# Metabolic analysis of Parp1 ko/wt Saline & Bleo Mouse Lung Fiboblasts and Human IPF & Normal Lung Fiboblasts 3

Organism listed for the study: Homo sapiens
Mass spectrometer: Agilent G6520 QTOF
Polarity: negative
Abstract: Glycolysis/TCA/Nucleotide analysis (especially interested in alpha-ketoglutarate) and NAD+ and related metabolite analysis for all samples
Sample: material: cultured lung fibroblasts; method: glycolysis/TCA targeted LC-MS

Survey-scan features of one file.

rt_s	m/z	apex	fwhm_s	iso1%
159	242.175	1.1e3	22	-
162	143.107	1.7e3	69	-
162	151.007	1.3e3	10	-
162	281.250	1.2e3	12	-
166	208.070	1.1e3	11	-
169	241.218	1.9e3	7	-
171	253.216	1.2e3	33	-
177	217.003	3.4e3	87	-
177	154.946	1.1e3	108	-
179	605.994	1.8e3	9	-
182	249.032	3.5e3	20	-
188	284.264	1.6e3	8	-
188	241.219	1.3e3	8	-
199	217.001	3.1e3	13	-
199	780.026	1.3e3	112	-
199	253.217	1.1e3	64	-
202	171.136	1.5e3	8	-
202	227.199	1.4e3	10	-
207	293.178	1.3e3	14	-
210	250.144	5.2e3	12	17
213	171.102	1.3e3	21	-
215	171.138	1.8e3	96	-
216	265.147	1.6e3	15	-
216	208.932	1.2e3	9	-
219	805.984	1.4e5	6	-
219	1040.037	4.1e4	43	27
219	896.014	9.3e3	5	21
219	151.053	1.6e3	4	-
219	1176.234	1.5e3	7	32
219	325.183	1.4e3	7	-
219	828.987	1.2e3	20	-
219	357.931	1.2e3	29	-
220	983.998	2.9e3	45	-
220	116.971	1.5e3	38	-
220	999.013	1.2e3	68	-
220	305.016	1.1e3	9	-
221	1007.994	1.1e3	8	-
223	311.167	1.8e3	17	26
225	193.055	2.1e3	23	16
227	297.047	1.5e3	28	-
227	208.934	1.1e3	52	-
228	263.053	1.4e3	63	-
230	248.972	1.1e4	102	-
232	121.032	1.4e3	39	-
232	274.053	1.3e3	10	-
233	116.972	1.3e3	13	-
235	176.044	1.8e3	76	-
236	223.026	3.1e3	50	-
241	261.055	3.7e3	10	-
245	116.973	1.4e3	6	-
247	172.955	1.5e3	12	-
249	283.263	6.0e4	17	21
250	379.250	1.2e3	15	36
257	269.247	1.6e3	27	-
257	121.032	1.1e3	35	-
258	263.053	1.6e3	40	-
259	251.097	1.2e3	14	-
260	297.047	1.1e3	45	-
262	281.247	1.6e3	135	28
267	255.232	2.7e4	25	18
269	174.991	1.1e3	69	-
276	241.216	3.0e3	33	-
283	248.043	2.2e3	200	-
285	305.020	1.2e3	35	-
287	227.201	4.2e3	23	16
289	785.978	1.5e3	6	-
289	935.967	1.2e3	8	-
291	284.268	1.4e3	8	-
298	256.236	2.7e3	155	-
300	263.052	1.6e3	131	-
300	121.033	1.3e3	90	-
308	281.247	1.3e3	16	-
312	261.057	5.2e3	563	-
312	935.962	1.8e3	8	-
312	897.017	1.7e3	4	-
317	199.170	2.6e3	20	-
318	154.945	1.3e3	49	-
321	253.216	1.2e3	105	-
321	313.080	1.1e3	6	-
322	194.905	1.5e3	81	-
324	208.933	1.5e3	173	-
325	248.045	1.8e3	8	-
326	208.071	1.6e3	194	-
327	287.000	2.0e3	17	-
328	274.051	1.6e3	154	-
328	281.248	1.2e3	10	-
335	983.996	2.5e3	87	18
336	174.991	1.1e3	20	-
343	223.026	1.9e3	66	-
343	116.971	1.6e3	160	-
343	154.947	1.3e3	23	-
344	172.959	2.0e3	15	-
350	208.073	1.2e3	9	-
355	313.077	1.5e3	89	33
357	263.049	1.4e3	8	-
359	281.247	1.4e3	42	-
363	715.972	1.5e3	55	-
365	176.989	1.4e3	33	-
365	194.905	1.3e3	44	-
366	171.137	2.4e3	205	-
370	193.053	2.1e3	137	-
374	171.101	1.4e3	25	-
378	253.214	1.3e3	16	-
381	856.980	1.6e3	155	-
387	128.033	1.2e3	22	-
391	121.035	1.1e3	28	-
394	284.267	1.7e3	201	-
396	157.122	4.1e3	63	-
404	223.025	2.1e3	43	-
410	208.070	1.6e3	89	-
421	263.054	1.5e3	35	-
423	693.969	1.2e3	42	-
424	171.101	1.1e3	62	-
425	121.035	1.1e3	22	-
426	121.032	1.4e3	115	-
427	345.087	1.1e3	79	-
429	194.905	1.5e3	134	-
432	807.989	1.9e3	34	-
432	796.021	1.5e3	25	-
432	897.017	1.4e3	16	-
436	223.027	1.8e3	35	-
436	154.946	1.7e3	53	-
437	263.051	1.9e3	18	-
438	116.969	1.5e3	10	-
438	176.987	1.3e3	12	-
440	263.054	1.4e3	11	-
441	693.969	1.2e3	48	-
441	253.215	1.1e3	25	-
442	207.069	9.7e3	488	-
445	176.044	1.9e3	319	-
450	143.107	2.9e3	27	-
453	263.052	1.7e3	70	-
455	285.100	3.2e3	451	-
458	345.091	1.2e3	12	-
459	281.248	1.3e3	126	-
462	223.024	1.2e3	11	-
466	175.042	1.4e4	524	-
467	249.034	5.2e3	9	-
467	129.091	1.7e3	20	-
468	223.026	1.6e3	35	-
477	256.235	2.3e3	197	-
477	121.033	1.4e3	49	-
492	115.076	2.0e3	27	-
498	208.934	1.5e3	103	-
498	253.216	1.1e3	190	-
499	223.023	1.3e3	28	-
503	263.049	1.7e3	16	-
504	171.101	1.1e3	83	-
505	208.070	1.6e3	58	-
506	193.053	2.2e3	237	-
507	242.177	1.3e3	16	-
509	345.086	1.3e3	94	-
517	250.039	1.1e3	19	-
524	263.050	1.4e3	7	-
525	281.247	1.2e3	51	-
527	263.052	1.5e3	42	-
536	284.265	1.3e3	22	-
536	223.022	1.2e3	55	-
537	299.001	1.1e3	50	-
543	129.091	1.2e3	30	-
545	208.068	1.3e3	19	-
547	121.030	3.1e3	20	-
555	208.933	1.7e3	69	-
555	124.005	1.6e3	14	-
555	258.917	1.2e3	16	-
557	124.007	2.0e3	18	-
560	116.971	1.3e3	66	-
561	967.998	1.6e3	127	-
564	263.051	1.3e3	14	-
565	984.002	1.9e3	22	-
565	281.246	1.3e3	7	-
565	897.018	1.3e3	4	-
567	171.137	1.6e3	27	-
571	345.088	1.3e3	24	-
575	174.989	1.1e3	27	-
581	984.000	1.4e3	39	-
581	299.003	1.2e3	42	-
587	1005.969	1.3e3	93	-
588	171.137	1.6e3	124	-
588	116.973	1.3e3	29	-
589	345.088	1.4e3	60	-
592	258.921	1.2e3	10	-
614	121.031	1.1e3	59	-
616	247.040	1.6e4	556	17
618	263.052	1.7e3	90	-
621	274.051	2.0e3	238	-
623	193.053	2.0e3	89	-
629	261.057	3.0e3	14	-
634	299.002	1.1e3	18	-
637	983.996	1.3e3	25	-
651	171.101	1.1e3	59	-
661	284.267	1.5e3	219	-
663	241.218	1.3e3	7	-
665	983.999	1.6e3	29	-
672	263.054	1.4e3	8	-
675	345.087	1.5e3	100	-
680	248.042	2.1e3	30	-
681	263.051	1.3e3	28	-
681	176.045	1.2e3	38	-
682	274.051	1.7e3	89	-
695	299.005	1.2e3	35	-
697	755.982	1.1e3	81	-
703	217.002	4.6e3	295	-
703	807.988	1.5e3	111	-
705	248.043	2.0e3	59	-
706	121.030	1.3e3	30	-
706	241.219	1.2e3	9	-
719	263.053	1.1e3	40	-
720	256.233	1.5e3	8	-
722	116.971	1.3e3	55	-
726	121.030	1.2e3	12	-
729	605.996	1.8e3	199	-
733	248.045	1.4e3	9	-
734	171.137	1.1e3	61	-
735	691.975	1.5e3	140	-
744	59.014	3.6e3	135	-
751	141.016	1.3e4	136	-
751	984.003	1.2e3	93	-
765	172.957	3.0e3	168	-
769	256.236	1.9e3	149	-
769	232.923	1.2e3	59	-
773	959.980	1.3e3	72	-
776	248.042	1.7e3	112	-
798	171.134	1.1e3	11	-
805	285.096	1.1e3	6	-
806	984.016	1.1e3	4	-
807	116.971	1.2e3	58	-
827	345.088	1.2e3	104	-
830	256.236	1.8e3	141	-
832	959.979	1.7e3	125	-
840	232.923	1.7e3	81	-
840	274.051	1.4e3	127	-
840	197.806	1.3e3	45	-
846	176.044	1.1e3	45	-
847	1031.014	1.3e3	244	-
850	121.029	1.4e3	15	-
876	234.918	1.3e3	6	-
880	234.922	1.6e3	17	-
884	234.919	1.5e3	11	20
887	174.954	1.7e3	30	-
888	288.907	1.8e3	40	-
890	780.026	1.5e3	472	-
890	248.044	1.1e3	23	-
893	209.934	1.2e3	60	-
893	241.216	1.1e3	85	-
895	234.922	1.3e3	45	-
899	128.034	1.7e3	200	-
903	258.920	1.3e3	40	-
905	261.057	1.6e3	35	-
910	174.952	1.7e3	32	-
911	233.923	1.1e3	18	-
923	325.017	1.6e3	120	-
929	1031.014	1.1e3	82	-
933	284.266	1.1e3	80	-
936	996.009	8.6e4	4	23
936	727.991	6.5e3	4	16
936	896.013	4.2e3	4	-
937	234.921	1.5e3	34	-
944	256.237	1.5e3	9	-
945	487.284	1.4e3	110	-
954	959.990	1.8e3	11	-
955	232.924	6.8e3	152	-
957	288.909	2.4e3	131	-
957	984.001	1.1e3	25	-
959	233.922	1.2e3	15	-
960	233.924	1.2e3	37	-
962	364.887	1.3e3	89	-
966	227.199	1.1e3	8	-
966	176.043	1.1e3	21	-
968	286.911	4.4e3	153	-
974	210.931	4.3e3	194	-
974	336.897	1.3e3	36	-
974	174.954	1.2e3	17	-
977	193.052	1.1e3	9	-
977	285.096	1.1e3	14	-
978	209.933	1.4e3	78	-
981	959.980	1.6e3	91	-
981	984.009	1.3e3	36	-
982	312.906	1.3e3	85	-
986	306.075	3.4e3	23	-
986	193.097	1.4e3	12	-
986	487.281	1.2e3	16	46
989	248.077	1.3e3	15	-
989	330.919	1.2e3	48	-
990	497.166	1.1e3	19	-
996	249.035	2.4e3	88	-
998	487.285	1.3e3	38	-
1009	258.921	2.2e3	96	-
1009	261.057	2.0e3	103	-
1009	174.043	1.8e3	13	-
1009	136.935	1.4e3	87	-
1010	256.235	1.7e3	100	-
1011	984.003	1.2e3	27	-
1019	133.013	1.2e3	11	-
1021	285.098	1.2e3	38	-
1029	259.021	3.7e3	16	-
1029	194.905	3.3e3	81	-
1031	348.902	1.3e3	11	-
1032	252.914	3.1e3	7	-
1034	330.909	1.4e3	7	-
1035	288.947	4.9e3	11	17
1035	174.951	1.2e3	9	-
1039	984.003	1.2e3	81	-
1040	261.056	1.5e3	27	-
1042	174.957	1.4e3	19	-
1045	996.010	1.1e5	4	24
1045	1040.037	7.0e4	4	27
1045	727.993	7.6e3	4	-
1045	896.017	4.2e3	5	-
1045	827.985	2.8e3	4	-
1045	691.974	2.5e3	9	-
1045	939.993	1.9e3	5	-
1045	1176.236	1.8e3	5	-
1045	581.956	1.7e3	4	-
1047	241.219	1.2e3	15	-
1051	233.924	1.3e3	47	-
1053	121.030	1.4e3	21	-
1053	165.020	1.2e3	10	-
1058	255.831	1.3e3	10	-
1059	285.099	1.2e3	47	-
1062	288.909	2.1e3	154	-
1067	193.052	1.1e3	31	-
1069	209.935	1.4e3	42	-
1070	312.907	1.6e3	95	-
1073	234.921	1.4e3	162	-
1076	256.235	1.4e3	76	-
1080	171.137	1.3e3	21	-
1082	292.891	1.1e3	86	-
1086	336.897	1.6e3	143	-
1092	134.893	1.3e4	16	-
1092	135.894	1.9e3	16	-
1092	176.044	1.3e3	108	-
1093	194.905	1.0e4	18	-
1093	136.891	4.4e3	16	-
1094	272.882	2.9e3	17	-
1094	195.904	2.2e3	16	-
1095	116.927	1.6e3	17	-
1096	176.894	1.9e3	17	-
1096	209.933	1.3e3	52	-
1099	330.917	1.2e3	19	-
1100	143.107	1.1e3	42	-
1103	362.050	1.3e3	13	-
1105	258.920	2.6e3	59	-
1108	174.951	1.4e3	8	-
1112	285.098	1.4e3	67	-
1113	981.018	2.7e5	102	20
1113	119.036	2.0e5	7	7
1113	805.984	1.7e5	7	17
1113	996.010	1.7e5	7	23
1113	1040.038	1.6e5	4	32
1113	705.990	2.3e4	8	15
1113	727.992	1.1e4	7	18
1113	966.996	1.1e4	7	20
1113	261.059	1.0e4	4	-
1113	1030.011	8.1e3	121	22
1113	896.013	5.9e3	7	24
1113	827.984	4.1e3	7	24
1113	691.974	2.9e3	8	-
1113	940.002	2.8e3	7	-
1113	581.955	2.7e3	4	-
1113	908.052	2.4e3	158	23
1113	978.977	1.6e3	9	-
1113	1005.971	1.4e3	19	-
1113	1046.007	1.3e3	8	-
1113	1063.022	1.1e3	26	-
1113	1177.236	1.1e3	8	-
1116	1176.232	2.4e3	8	-
1116	856.979	1.4e3	13	-
1116	171.137	1.1e3	27	-
1116	693.970	1.1e3	7	-
1123	256.239	1.4e3	11	-
1126	343.071	5.9e3	17	27
1128	517.035	1.4e3	17	32
1132	312.905	1.5e3	9	-
1133	209.933	1.4e3	36	-
1134	249.034	2.1e3	11	-
1134	959.975	1.1e3	12	-
1137	233.923	1.4e3	131	-
1138	983.998	1.2e3	11	-
1139	249.036	2.2e3	34	-
1143	275.017	1.3e3	14	-
1144	157.122	1.6e3	127	-
1152	294.993	4.3e3	18	-
1154	191.019	2.3e4	18	9
1154	197.039	7.1e3	15	-
1155	372.969	2.4e3	20	-
1155	301.012	1.5e3	13	-
1155	411.074	1.3e3	10	28
1156	293.995	1.4e3	16	-
1157	111.008	1.1e3	17	-
1159	116.026	1.1e3	16	-
1161	184.985	2.0e3	17	-
1165	173.957	1.7e3	52	-
1165	487.283	1.6e3	315	-
1168	959.980	1.6e3	35	-
1170	249.037	2.2e3	46	-
1170	174.954	1.6e3	87	-
1173	312.907	1.6e3	37	-
1175	157.124	1.2e3	15	-
1177	364.887	1.1e3	14	-
